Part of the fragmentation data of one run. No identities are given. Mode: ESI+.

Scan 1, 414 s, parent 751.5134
200.0942 ... 4
301.8707 ... 5
321.2566 ... 5
349.1683 ... 5
355.2752 ... 5
399.2141 ... 5
467.3340 ... 6
533.8877 ... 5
544.1594 ... 6
610.2862 ... 5
619.4803 ... 6
675.5350 ... 6
735.3011 ... 5
751.5162 ... 100

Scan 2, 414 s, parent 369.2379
129.0705 ... 6
145.0069 ... 5
156.1017 ... 7
176.9592 ... 9
221.8607 ... 5
231.0731 ... 5
260.1362 ... 7
261.1129 ... 6
269.1202 ... 8
283.0680 ... 5
304.8831 ... 5
321.0961 ... 7
367.3179 ... 8
369.2384 ... 100

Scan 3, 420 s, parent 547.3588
115.0393 ... 28
233.0683 ... 29
280.1492 ... 30
421.2625 ... 42
474.2481 ... 32
477.2651 ... 29
504.2231 ... 28
505.2522 ... 31
523.2618 ... 75
533.2561 ... 79
534.2515 ... 29
545.3351 ... 35
545.3999 ... 100
547.3530 ... 44

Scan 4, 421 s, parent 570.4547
117.0869 ... 13
177.1106 ... 37
178.1127 ... 14
183.2095 ... 16
271.2663 ... 20
272.1570 ... 14
275.1448 ... 15
316.3032 ... 15
430.9124 ... 19
553.4293 ... 100
554.4395 ... 23
567.2947 ... 14
567.4260 ... 14
570.4572 ... 98

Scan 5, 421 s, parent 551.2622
133.0864 ... 5
371.2211 ... 11
421.2360 ... 6
463.2270 ... 5
464.2236 ... 5
465.2283 ... 6
481.2646 ... 6
505.2543 ... 5
523.2698 ... 6
524.2780 ... 6
533.2521 ... 11
534.2619 ... 6
548.3588 ... 11
551.2654 ... 100

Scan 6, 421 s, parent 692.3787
311.2528 ... 13
546.2579 ... 12
547.2706 ... 16
548.2650 ... 13
561.2446 ... 11
573.2404 ... 18
574.2344 ... 10
577.2740 ... 13
579.2953 ... 29
580.3019 ... 20
581.2845 ... 11
605.2733 ... 16
632.3422 ... 13
692.3768 ... 100

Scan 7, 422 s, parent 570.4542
133.0844 ... 11
177.1100 ... 11
183.2114 ... 11
221.1425 ... 12
298.3297 ... 12
337.2061 ... 12
371.2291 ... 30
450.2443 ... 14
553.4286 ... 44
554.4352 ... 23
555.4448 ... 15
565.8527 ... 11
567.2959 ... 17
570.4529 ... 100

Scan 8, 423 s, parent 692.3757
311.2519 ... 8
420.8903 ... 6
454.2227 ... 7
506.2606 ... 9
514.2376 ... 7
547.2719 ... 10
579.2932 ... 50
580.2955 ... 20
581.2873 ... 7
591.2407 ... 8
596.2593 ... 7
605.2812 ... 9
605.3319 ... 14
692.3791 ... 100

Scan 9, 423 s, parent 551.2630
177.1145 ... 13
195.1282 ... 9
327.2161 ... 11
331.9167 ... 9
371.2265 ... 14
395.8291 ... 9
425.4265 ... 9
438.2348 ... 8
485.8069 ... 12
503.2352 ... 9
519.2822 ... 9
523.2708 ... 12
548.3798 ... 14
551.2650 ... 100

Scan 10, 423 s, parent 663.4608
165.0922 ... 10
314.0240 ... 10
376.3208 ... 12
391.2256 ... 9
437.1772 ... 10
521.2191 ... 13
542.7301 ... 10
543.2021 ... 9
575.7524 ... 9
581.2622 ... 9
588.7427 ... 11
660.3712 ... 11
661.3586 ... 8
663.4661 ... 100

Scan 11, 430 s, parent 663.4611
120.9844 ... 9
127.0412 ... 9
158.9592 ... 9
167.1057 ... 12
259.9403 ... 9
301.1837 ... 9
303.1652 ... 9
367.2300 ... 13
460.9366 ... 9
552.8755 ... 9
641.9111 ... 9
653.2559 ... 11
661.3561 ... 20
663.4686 ... 100

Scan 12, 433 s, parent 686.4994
255.2340 ... 100
256.2355 ... 65
268.9963 ... 21
338.2416 ... 22
359.0989 ... 23
369.2367 ... 42
370.2472 ... 47
492.2597 ... 22
505.2336 ... 23
528.7225 ... 23
583.3810 ... 24
593.0880 ... 24
665.2814 ... 21
683.4302 ... 34

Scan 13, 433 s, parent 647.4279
222.1604 ... 5
226.9800 ... 5
237.2280 ... 4
263.1621 ... 7
337.2337 ... 18
343.2453 ... 4
355.2865 ... 3
356.3022 ... 3
359.2686 ... 5
564.7414 ... 4
565.7398 ... 4
610.2669 ... 4
645.4034 ... 5
647.4315 ... 100

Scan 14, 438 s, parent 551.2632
255.2304 ... 10
298.1649 ... 8
302.1163 ... 7
422.2228 ... 7
435.2197 ... 8
450.2365 ... 7
451.2494 ... 9
461.2290 ... 7
463.2148 ... 23
464.2176 ... 7
493.2626 ... 11
549.3203 ... 11
549.3564 ... 13
551.2654 ... 100

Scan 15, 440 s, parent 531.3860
197.0792 ... 8
257.0653 ... 8
295.1619 ... 10
304.8935 ... 10
319.2253 ... 9
381.1625 ... 8
392.2775 ... 8
395.9282 ... 8
415.1935 ... 8
420.2415 ... 9
495.1963 ... 8
501.1659 ... 8
529.2852 ... 21
531.3840 ... 100

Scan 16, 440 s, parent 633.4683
235.1304 ... 15
237.1603 ... 4
255.0604 ... 4
319.2233 ... 100
320.2276 ... 17
321.2303 ... 6
335.1917 ... 5
337.2363 ... 7
338.2303 ... 5
385.9059 ... 4
464.5329 ... 4
511.3995 ... 6
569.2952 ... 4
631.3460 ... 12

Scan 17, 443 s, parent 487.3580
217.1633 ... 8
248.9407 ... 7
270.9515 ... 6
273.1378 ... 6
319.2219 ... 8
334.1577 ... 7
347.1942 ... 7
361.0661 ... 6
395.4768 ... 10
400.2485 ... 6
427.0743 ... 6
433.2080 ... 6
485.2281 ... 14
487.3603 ... 100

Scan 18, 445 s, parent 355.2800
117.0695 ... 5
118.0882 ... 12
129.0795 ... 5
170.9767 ... 7
214.9196 ... 5
269.2147 ... 5
271.0934 ... 9
285.1375 ... 6
295.1549 ... 5
313.1851 ... 6
331.3077 ... 5
353.1735 ... 28
353.2175 ... 21
355.2826 ... 100

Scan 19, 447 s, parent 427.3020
194.0399 ... 11
201.1117 ... 9
288.9146 ... 9
288.9919 ... 9
301.0930 ... 10
301.1725 ... 11
339.1129 ... 14
385.1813 ... 13
385.2414 ... 11
407.1754 ... 10
409.3058 ... 9
424.2820 ... 10
425.3075 ... 10
427.3022 ... 100

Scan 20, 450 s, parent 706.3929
239.1505 ... 10
376.2629 ... 11
431.1187 ... 11
488.7285 ... 11
508.3065 ... 11
511.0023 ... 10
519.2460 ... 11
545.2601 ... 11
547.2809 ... 24
548.2835 ... 16
592.2976 ... 14
593.3098 ... 41
594.3212 ... 14
706.3938 ... 100

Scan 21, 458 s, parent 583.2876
105.0718 ... 6
279.0973 ... 5
423.2159 ... 19
424.2204 ... 7
478.2365 ... 8
482.2516 ... 5
496.2480 ... 13
509.2559 ... 7
554.2337 ... 6
555.2626 ... 11
556.2584 ... 14
580.3558 ... 5
581.3018 ... 11
583.2913 ... 100

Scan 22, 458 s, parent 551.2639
247.1635 ... 6
358.1865 ... 6
400.1809 ... 7
433.2309 ... 9
449.1946 ... 8
451.2502 ... 9
460.2334 ... 17
462.2323 ... 8
463.2226 ... 8
464.2312 ... 6
523.2673 ... 7
533.2563 ... 21
534.2593 ... 6
551.2627 ... 100

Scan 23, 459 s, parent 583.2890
318.1285 ... 4
470.9073 ... 4
481.2205 ... 4
496.2435 ... 6
497.2464 ... 6
509.2560 ... 6
511.2723 ... 6
523.2673 ... 4
527.2652 ... 7
555.2585 ... 9
555.2787 ... 7
556.2590 ... 8
556.3039 ... 6
583.2883 ... 100

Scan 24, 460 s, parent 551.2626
339.8279 ... 4
421.2293 ... 5
422.2508 ... 5
432.2040 ... 5
436.9692 ... 4
451.2422 ... 8
461.2297 ... 6
473.2381 ... 5
480.2867 ... 7
506.2480 ... 5
533.2535 ... 19
534.2542 ... 7
549.2701 ... 4
551.2654 ... 100

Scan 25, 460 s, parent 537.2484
211.1144 ... 12
320.1623 ... 15
330.6525 ... 11
407.1924 ... 18
435.2184 ... 15
436.2187 ... 16
449.1948 ... 17
497.5278 ... 12
509.2585 ... 16
511.2993 ... 11
517.0985 ... 12
535.2299 ... 16
535.3218 ... 12
537.2493 ... 100

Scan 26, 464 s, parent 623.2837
132.9935 ... 10
293.1837 ... 11
349.9031 ... 8
371.1615 ... 9
473.2134 ... 13
517.2618 ... 8
518.2549 ... 9
533.2419 ... 14
561.2485 ... 90
562.2488 ... 36
563.2581 ... 23
594.2515 ... 8
603.1605 ... 8
623.2844 ... 100

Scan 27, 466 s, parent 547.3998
185.1370 ... 4
234.1540 ... 4
261.1354 ... 4
269.2605 ... 4
293.1788 ... 100
294.1798 ... 28
295.1859 ... 5
307.0938 ... 4
311.1905 ... 40
312.1894 ... 8
420.2374 ... 5
536.2538 ... 4
545.2957 ... 5
547.4003 ... 12

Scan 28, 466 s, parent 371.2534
99.1260 ... 4
132.1018 ... 17
133.1037 ... 5
159.0797 ... 4
171.1122 ... 4
187.0103 ... 4
223.1342 ... 4
237.2206 ... 6
241.0696 ... 4
248.9094 ... 4
323.3101 ... 7
352.2635 ... 5
369.3223 ... 7
371.2557 ... 100

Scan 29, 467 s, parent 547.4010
255.8462 ... 4
283.1630 ... 4
293.1794 ... 100
294.1815 ... 29
297.1657 ... 5
311.1884 ... 70
312.1920 ... 16
329.2010 ... 11
367.2264 ... 4
489.2436 ... 4
507.2214 ... 4
545.3217 ... 4
545.3914 ... 4
547.4030 ... 36

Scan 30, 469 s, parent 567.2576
421.2039 ... 5
450.2332 ... 6
451.2455 ... 4
465.2256 ... 3
466.2343 ... 4
476.2249 ... 6
509.2205 ... 5
521.2560 ... 6
523.2670 ... 11
524.2748 ... 5
539.2566 ... 4
540.2820 ... 4
549.2488 ... 6
567.2599 ... 100

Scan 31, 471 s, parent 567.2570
421.1987 ... 5
430.9092 ... 4
435.2176 ... 8
450.2338 ... 14
465.2267 ... 5
477.2662 ... 5
493.2551 ... 4
495.2684 ... 8
505.2425 ... 5
523.2624 ... 10
524.2629 ... 6
538.2570 ... 8
549.2573 ... 7
567.2604 ... 100

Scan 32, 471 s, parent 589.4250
152.0724 ... 10
158.9669 ... 8
226.9500 ... 9
274.9205 ... 8
288.9245 ... 8
295.1109 ... 10
307.1847 ... 9
307.2284 ... 8
373.1543 ... 8
456.2106 ... 9
463.1617 ... 8
523.2406 ... 9
525.7155 ... 8
589.4293 ... 100

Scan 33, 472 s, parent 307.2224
141.0937 ... 8
143.0817 ... 7
153.8446 ... 6
157.1229 ... 7
173.1149 ... 8
181.1644 ... 9
192.9742 ... 6
232.2121 ... 7
237.9028 ... 7
305.1557 ... 42
305.1888 ... 7
305.2180 ... 10
305.3039 ... 7
307.2242 ... 100

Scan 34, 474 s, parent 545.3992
212.1018 ... 7
270.9779 ... 8
271.1647 ... 9
360.1215 ... 9
403.2286 ... 7
410.1802 ... 9
425.1723 ... 9
465.2454 ... 8
478.2479 ... 7
490.2346 ... 7
524.3791 ... 10
545.4020 ... 100

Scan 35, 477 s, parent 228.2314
126.9583 ... 5
144.0833 ... 6
145.9287 ... 11
165.0821 ... 6
168.1804 ... 5
169.1238 ... 5
172.1708 ... 4
175.1450 ... 6
186.9615 ... 5
204.9800 ... 5
209.1556 ... 5
210.2248 ... 6
214.1298 ... 5
228.2319 ... 100

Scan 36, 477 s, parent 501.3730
180.0623 ... 8
226.9520 ... 15
267.1745 ... 7
308.1795 ... 7
365.2040 ... 9
365.3105 ... 7
430.9123 ... 7
433.1130 ... 7
439.3774 ... 9
473.2470 ... 9
487.3086 ... 9
498.2342 ... 8
499.2520 ... 8
501.3754 ... 100

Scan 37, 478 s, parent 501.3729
165.1307 ... 9
171.0836 ... 7
183.1144 ... 9
226.9520 ... 22
248.0405 ... 7
319.1377 ... 7
343.2377 ... 8
361.1912 ... 8
363.3314 ... 7
366.9481 ... 7
425.1354 ... 8
458.9521 ... 7
481.3650 ... 8
501.3745 ... 100

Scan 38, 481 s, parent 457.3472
174.1087 ... 8
212.1278 ... 8
257.1339 ... 7
264.8925 ... 7
285.0571 ... 7
348.2186 ... 7
364.1208 ... 7
375.2330 ... 7
380.8556 ... 7
384.6559 ... 7
388.2475 ... 7
455.3195 ... 7
455.4539 ... 7
457.3499 ... 100

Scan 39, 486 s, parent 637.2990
158.9643 ... 5
226.9482 ... 6
280.1656 ... 5
362.9268 ... 6
385.1714 ... 6
430.9096 ... 6
499.2476 ... 5
546.2599 ... 6
547.2693 ... 6
561.2472 ... 55
562.2522 ... 27
563.2627 ... 11
564.2704 ... 10
637.3021 ... 100

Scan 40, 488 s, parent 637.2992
252.8814 ... 8
487.2201 ... 11
499.1584 ... 8
517.2579 ... 12
518.2261 ... 8
528.4291 ... 7
546.2550 ... 9
547.2712 ... 11
548.2750 ... 8
561.2479 ... 77
562.2546 ... 28
563.2535 ... 12
564.2619 ... 15
637.3018 ... 100

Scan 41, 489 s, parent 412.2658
107.0829 ... 4
146.1031 ... 2
151.0466 ... 3
165.0591 ... 4
215.0540 ... 2
234.1287 ... 4
246.1303 ... 3
260.1477 ... 2
290.1563 ... 6
291.1620 ... 4
325.1800 ... 4
346.8719 ... 3
371.2612 ... 3
412.2676 ... 100

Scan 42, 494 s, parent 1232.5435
437.2022 ... 5
525.3774 ... 5
587.2465 ... 8
605.2742 ... 7
609.2702 ... 58
610.2770 ... 22
611.2879 ... 10
623.2850 ... 100
624.2859 ... 46
625.2899 ... 7
629.2171 ... 8
631.2544 ... 25
778.4427 ... 5
1009.1563 ... 6

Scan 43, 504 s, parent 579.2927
232.1240 ... 10
253.1758 ... 10
326.2341 ... 12
359.1437 ... 10
433.2433 ... 10
434.2716 ... 9
447.2494 ... 9
491.2535 ... 16
492.2516 ... 25
507.2703 ... 21
551.2582 ... 14
570.3356 ... 9
577.2844 ... 9
579.2932 ... 100

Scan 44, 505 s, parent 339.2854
119.0830 ... 8
133.0852 ... 7
135.0070 ... 6
146.0753 ... 9
243.1436 ... 7
257.1019 ... 7
266.1571 ... 8
279.0573 ... 8
339.2855 ... 100

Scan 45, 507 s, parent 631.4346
158.9592 ... 5
226.9504 ... 6
294.9361 ... 5
314.2708 ... 6
329.1052 ... 5
330.9021 ... 5
375.1980 ... 6
435.3064 ... 5
514.8921 ... 5
519.7356 ... 5
561.3214 ... 6
588.7474 ... 5
628.3734 ... 5
631.4366 ... 100

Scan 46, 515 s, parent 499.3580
158.9643 ... 8
166.0911 ... 10
198.2152 ... 9
200.0491 ... 11
226.9504 ... 8
261.1290 ... 8
282.3151 ... 8
294.9426 ... 8
320.8643 ... 8
362.9230 ... 15
458.3595 ... 8
493.8414 ... 10
496.5725 ... 8
499.3592 ... 100

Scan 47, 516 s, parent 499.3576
158.9594 ... 6
207.0656 ... 6
226.9494 ... 7
256.0947 ... 7
295.1075 ... 9
296.1341 ... 7
351.2821 ... 7
371.1233 ... 8
428.2231 ... 6
495.5549 ... 7
496.8265 ... 14
497.3164 ... 13
497.5772 ... 9
499.3587 ... 100

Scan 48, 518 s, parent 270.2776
153.0163 ... 4
236.1594 ... 6
237.1820 ... 4
270.2797 ... 100

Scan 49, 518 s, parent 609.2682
287.1141 ... 8
310.1626 ... 10
319.3228 ... 10
459.2466 ... 8
477.2169 ... 22
478.2308 ... 10
479.7204 ... 8
521.2269 ... 12
534.2593 ... 12
538.6121 ... 8
550.2583 ... 41
551.2540 ... 26
607.2849 ... 11
609.2714 ... 100

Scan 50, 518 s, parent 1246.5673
207.1372 ... 6
241.0999 ... 6
488.3287 ... 6
549.3300 ... 7
555.2279 ... 6
595.3100 ... 6
622.3373 ... 6
623.2839 ... 100
624.2913 ... 46
625.2869 ... 13
737.1323 ... 6
761.5170 ... 6
1089.2688 ... 6
1246.5679 ... 6

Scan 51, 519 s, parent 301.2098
82.0835 ... 10
166.2117 ... 9
239.2378 ... 7
240.2408 ... 17
253.2615 ... 9
257.2486 ... 23
258.2509 ... 43
259.2527 ... 8
263.1689 ... 8
277.2584 ... 7
280.7023 ... 7
299.1039 ... 7
299.3449 ... 9
301.2114 ... 100

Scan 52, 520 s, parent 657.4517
243.2151 ... 8
301.2109 ... 22
313.2012 ... 15
364.1893 ... 9
380.2905 ... 57
381.3027 ... 14
404.3426 ... 17
413.3627 ... 15
413.8444 ... 21
422.3513 ... 9
424.8668 ... 9
579.4312 ... 9
655.4319 ... 9
657.4566 ... 100

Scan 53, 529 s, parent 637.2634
362.9289 ... 13
465.2307 ... 14
477.2156 ... 13
491.2080 ... 23
492.2100 ... 15
501.2278 ... 19
502.2290 ... 16
519.2340 ... 28
520.2417 ... 17
536.2390 ... 48
537.2390 ... 24
565.2441 ... 37
566.2562 ... 12
637.2640 ... 100

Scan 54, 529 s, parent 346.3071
105.0760 ... 5
219.1152 ... 5
251.1910 ... 3
281.1725 ... 4
306.2711 ... 4
313.2029 ... 4
344.2188 ... 4
344.2855 ... 4
346.3077 ... 100

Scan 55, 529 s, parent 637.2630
465.2318 ... 15
477.2337 ... 17
491.2100 ... 29
492.2567 ... 11
501.2286 ... 26
502.2383 ... 17
504.2314 ... 10
519.2341 ... 17
520.2383 ... 17
536.2450 ... 52
536.2877 ... 16
537.2374 ... 15
565.2400 ... 17
637.2674 ... 100

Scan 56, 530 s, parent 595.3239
271.0778 ... 10
283.2956 ... 9
388.8398 ... 10
421.2357 ... 14
479.2100 ... 9
479.2532 ... 14
494.2560 ... 10
522.2961 ... 29
533.2531 ... 15
558.8630 ... 9
567.2982 ... 27
568.2824 ... 15
591.6729 ... 11
595.3253 ... 100

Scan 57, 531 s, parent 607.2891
327.2276 ... 4
447.2153 ... 3
460.2293 ... 2
463.2455 ... 3
477.2271 ... 4
478.2362 ... 3
519.2398 ... 3
520.2355 ... 3
533.2559 ... 19
534.2564 ... 8
535.2690 ... 15
536.2784 ... 3
550.2532 ... 10
607.2912 ... 100

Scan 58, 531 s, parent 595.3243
258.1083 ... 8
326.9644 ... 6
421.2399 ... 14
422.2401 ... 7
436.2916 ... 7
476.2653 ... 10
479.2425 ... 6
493.2530 ... 7
495.2800 ... 7
508.2844 ... 6
511.2631 ... 6
522.2939 ... 9
567.2933 ... 15
595.3257 ... 100

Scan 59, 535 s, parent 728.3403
226.9492 ... 9
501.2250 ... 18
595.3195 ... 13
596.3242 ... 8
622.3174 ... 9
634.3170 ... 25
635.3238 ... 12
651.3157 ... 21
692.3241 ... 9
710.3307 ... 100
711.3389 ... 57
712.3371 ... 19
725.4362 ... 9
728.3414 ... 63

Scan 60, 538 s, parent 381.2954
106.9531 ... 8
203.1746 ... 12
226.9259 ... 8
235.1113 ... 7
243.9948 ... 7
246.2726 ... 9
298.9008 ... 8
301.2175 ... 9
359.2155 ... 8
363.1454 ... 7
371.2534 ... 7
379.2825 ... 8
379.3300 ... 7
381.2980 ... 100

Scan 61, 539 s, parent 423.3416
184.8854 ... 6
229.2916 ... 6
237.1145 ... 8
266.1152 ... 7
281.1159 ... 7
288.9211 ... 12
313.2031 ... 6
349.2371 ... 7
352.7121 ... 7
354.1938 ... 9
385.2340 ... 6
420.2540 ... 6
421.2101 ... 6
423.3446 ... 100

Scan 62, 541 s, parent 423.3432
121.1049 ... 6
212.9926 ... 6
216.9201 ... 6
251.7656 ... 5
277.2086 ... 6
288.9257 ... 10
324.1311 ... 7
332.2034 ... 5
353.1383 ... 5
366.6508 ... 6
382.1696 ... 5
385.2417 ... 6
421.2332 ... 5
423.3424 ... 100

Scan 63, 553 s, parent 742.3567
226.9540 ... 18
488.2137 ... 19
501.2253 ... 21
503.2509 ... 13
530.2607 ... 13
634.3203 ... 49
635.3227 ... 12
651.3164 ... 16
652.3220 ... 14
724.3466 ... 100
725.3525 ... 55
726.3565 ... 23
727.3433 ... 12
742.3538 ... 44

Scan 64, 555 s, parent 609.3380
229.1468 ... 9
230.9973 ... 9
421.2387 ... 10
422.2390 ... 9
436.2538 ... 10
449.3916 ... 8
522.2985 ... 21
536.3157 ... 8
536.3827 ... 7
581.3135 ... 17
582.3165 ... 12
594.3190 ... 9
607.4374 ... 8
609.3412 ... 100

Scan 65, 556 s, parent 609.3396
226.9563 ... 5
407.2209 ... 4
421.2330 ... 7
461.2312 ... 4
493.2513 ... 4
507.2761 ... 9
522.2976 ... 6
535.3094 ... 5
537.3248 ... 4
553.2839 ... 5
581.3118 ... 9
582.3120 ... 13
606.4142 ... 5
609.3417 ... 100

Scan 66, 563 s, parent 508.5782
158.9643 ... 6
169.1342 ... 6
177.1631 ... 6
243.1251 ... 6
303.2070 ... 6
311.1740 ... 6
394.9073 ... 8
403.3365 ... 7
422.2350 ... 7
437.2108 ... 6
444.7000 ... 6
449.7929 ... 11
506.2368 ... 6
508.5790 ... 100

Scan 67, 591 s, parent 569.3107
133.0005 ... 10
158.9638 ... 19
226.9517 ... 37
227.9527 ... 12
238.9109 ... 12
332.8933 ... 10
362.9266 ... 11
373.2045 ... 12
391.1672 ... 12
410.0436 ... 10
430.9166 ... 19
527.9908 ... 13
567.2646 ... 10
569.3165 ... 100

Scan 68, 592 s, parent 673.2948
200.9626 ... 9
217.0788 ... 10
226.9623 ... 10
265.9684 ... 11
319.9244 ... 9
469.9211 ... 25
483.2086 ... 11
507.2133 ... 10
559.2830 ... 11
599.2596 ... 14
627.2582 ... 13
629.2433 ... 9
669.4028 ... 16
673.2958 ... 100

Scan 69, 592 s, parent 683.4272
169.2017 ... 9
189.0493 ... 9
212.9987 ... 8
238.9018 ... 8
278.8950 ... 8
311.1042 ... 8
311.2798 ... 8
325.0710 ... 8
346.8983 ... 9
442.7344 ... 8
469.9198 ... 9
678.8093 ... 10
680.3762 ... 8
683.4292 ... 100

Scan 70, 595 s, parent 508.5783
129.9948 ... 6
149.1026 ... 5
169.1912 ... 5
179.1076 ... 4
199.1102 ... 6
243.1182 ... 5
283.2389 ... 6
306.8999 ... 9
344.2895 ... 4
425.1643 ... 5
437.2317 ... 6
467.3703 ... 5
501.3222 ... 5
508.5810 ... 100

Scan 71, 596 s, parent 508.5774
206.0586 ... 9
243.1252 ... 6
256.3008 ... 6
265.9594 ... 6
282.3052 ... 6
306.9057 ... 6
357.1178 ... 7
368.1921 ... 6
371.1577 ... 8
419.1858 ... 7
460.4030 ... 7
505.3447 ... 8
506.1868 ... 7
508.5789 ... 100

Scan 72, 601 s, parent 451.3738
105.0760 ... 9
302.1749 ... 6
382.3017 ... 6
393.2082 ... 12
413.2628 ... 27
414.2702 ... 16
414.3382 ... 6
416.0333 ... 7
419.2464 ... 7
448.2743 ... 11
448.7885 ... 7
449.2881 ... 11
449.4085 ... 12
451.3762 ... 100

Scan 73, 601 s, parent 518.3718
225.1544 ... 20
226.9513 ... 21
228.1988 ... 22
291.8612 ... 21
305.1346 ... 52
361.1908 ... 66
362.1933 ... 34
380.8205 ... 20
413.3179 ... 25
451.3742 ... 100
451.4698 ... 25
473.3147 ... 72
474.3191 ... 31
518.3792 ... 34

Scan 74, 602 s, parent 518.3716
174.0695 ... 47
185.8906 ... 41
226.9508 ... 58
252.8687 ... 43
301.1690 ... 55
347.1497 ... 51
414.2774 ... 46
451.3751 ... 100
474.3297 ... 42
481.9587 ... 42
485.8157 ... 52
515.4030 ... 43
516.3494 ... 78
516.5148 ... 50

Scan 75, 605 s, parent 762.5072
160.9792 ... 5
165.0182 ... 4
185.1290 ... 5
218.9180 ... 4
226.9534 ... 8
320.2658 ... 4
362.9446 ... 4
511.3627 ... 5
521.3029 ... 5
673.3541 ... 4
702.4985 ... 5
744.4990 ... 8
759.5537 ... 5
762.5115 ... 100

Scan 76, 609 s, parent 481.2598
139.0751 ... 6
141.1293 ... 6
163.1471 ... 6
256.2746 ... 13
279.9795 ... 8
355.2288 ... 7
389.2134 ... 8
412.2269 ... 6
437.2363 ... 7
441.2155 ... 6
464.5122 ... 6
478.2833 ... 6
479.2370 ... 13
481.2628 ... 100

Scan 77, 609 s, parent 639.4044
161.9723 ... 10
301.1730 ... 10
501.2246 ... 11
521.2299 ... 11
537.2477 ... 24
539.2408 ... 12
569.4576 ... 13
572.2441 ... 11
579.7481 ... 11
616.2754 ... 12
637.2583 ... 17
637.4047 ... 11
637.7687 ... 29
639.4085 ... 100

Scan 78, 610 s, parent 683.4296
195.8075 ... 9
222.1457 ... 8
226.9561 ... 30
291.2298 ... 8
365.2159 ... 8
431.0451 ... 9
469.9429 ... 10
470.4117 ... 8
521.2963 ... 9
566.3037 ... 9
680.7603 ... 9
681.3280 ... 24
681.4717 ... 11
683.4340 ... 100

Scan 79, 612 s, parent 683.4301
226.9488 ... 15
322.8717 ... 6
346.8058 ... 6
347.1765 ... 6
355.2665 ... 6
359.6917 ... 7
369.2245 ... 6
483.8931 ... 6
613.3328 ... 12
647.8918 ... 7
663.3324 ... 8
681.4215 ... 13
681.4931 ... 9
683.4330 ... 100

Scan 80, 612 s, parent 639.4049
197.0768 ... 10
226.9564 ... 17
311.2938 ... 16
537.2524 ... 15
538.5897 ... 12
569.3142 ... 12
590.6969 ... 10
621.4840 ... 11
628.2605 ... 11
635.4294 ... 10
637.2612 ... 10
637.4328 ... 15
637.7537 ... 17
639.4094 ... 100

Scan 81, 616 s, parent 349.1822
151.0972 ... 5
226.9530 ... 4
245.1185 ... 5
280.8858 ... 4
285.1917 ... 4
289.0971 ... 4
333.0893 ... 4
346.3199 ... 4
347.1364 ... 6
347.1680 ... 3
347.1797 ... 7
347.2540 ... 3
349.1841 ... 100

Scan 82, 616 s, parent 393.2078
158.9632 ... 6
167.0313 ... 10
172.1213 ... 8
226.9579 ... 5
297.2722 ... 6
309.0852 ... 5
377.2214 ... 6
391.1844 ... 5
393.2098 ... 100

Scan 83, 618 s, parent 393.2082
158.9646 ... 5
184.8854 ... 5
226.9483 ... 6
327.2044 ... 6
352.6560 ... 5
362.2132 ... 7
391.2692 ... 5
393.2097 ... 100

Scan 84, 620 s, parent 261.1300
119.9579 ... 4
245.7796 ... 6
253.9273 ... 4
259.0777 ... 13
259.1179 ... 7
261.1324 ... 100

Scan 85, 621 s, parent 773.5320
158.9657 ... 16
199.1729 ... 7
226.9521 ... 50
227.2050 ... 7
362.9293 ... 13
399.2145 ... 7
430.9112 ... 22
498.8953 ... 9
572.8058 ... 6
702.8658 ... 6
769.5904 ... 13
771.4075 ... 7
771.4808 ... 43
773.5367 ... 100

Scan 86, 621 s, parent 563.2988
226.9533 ... 8
362.9219 ... 6
430.9112 ... 6
433.2288 ... 4
435.2505 ... 7
447.2198 ... 5
461.2390 ... 5
506.2437 ... 5
517.2629 ... 5
535.3020 ... 9
536.2711 ... 6
536.3088 ... 5
561.3369 ... 3
563.3020 ... 100

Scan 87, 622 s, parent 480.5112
142.0029 ... 7
166.0834 ... 8
181.9017 ... 10
226.9545 ... 8
256.2631 ... 15
257.2711 ... 8
284.2935 ... 7
312.3288 ... 7
312.9775 ... 10
397.1489 ... 7
413.3706 ... 8
427.1854 ... 9
441.3039 ... 10
480.5136 ... 100

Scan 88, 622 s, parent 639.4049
157.0978 ... 9
158.9635 ... 7
196.0830 ... 7
283.2664 ... 8
430.9121 ... 8
431.9125 ... 10
432.9223 ... 8
455.2499 ... 8
474.1132 ... 8
487.8094 ... 8
548.6953 ... 8
570.3005 ... 11
608.8954 ... 8
639.4075 ... 100

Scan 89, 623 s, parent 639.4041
189.1147 ... 14
226.9540 ... 12
346.8016 ... 9
383.7472 ... 8
430.9084 ... 14
438.6979 ... 9
507.7956 ... 8
540.9054 ... 9
554.2903 ... 14
569.2577 ... 9
569.3110 ... 11
590.6283 ... 8
637.2740 ... 9
639.4061 ... 100

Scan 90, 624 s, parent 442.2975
158.9644 ... 48
171.0056 ... 47
243.0911 ... 37
262.8906 ... 36
265.1842 ... 33
275.1200 ... 33
278.8947 ... 36
307.8967 ... 37
315.1045 ... 32
315.1540 ... 36
317.0931 ... 30
375.2024 ... 33
397.3039 ... 36
442.2966 ... 100

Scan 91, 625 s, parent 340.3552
116.1048 ... 6
131.0657 ... 4
191.0905 ... 5
192.0188 ... 4
208.1007 ... 6
268.2591 ... 5
278.1772 ... 4
279.1506 ... 4
293.0801 ... 4
301.1797 ... 4
340.3573 ... 100

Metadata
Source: Cyanobacteria
Instrument: maXis
Preparation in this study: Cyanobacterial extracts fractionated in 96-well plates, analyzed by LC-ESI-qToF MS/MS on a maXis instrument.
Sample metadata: method: LC-ESI-qToF MS/MS, maXis
Title: Cyanobacteria
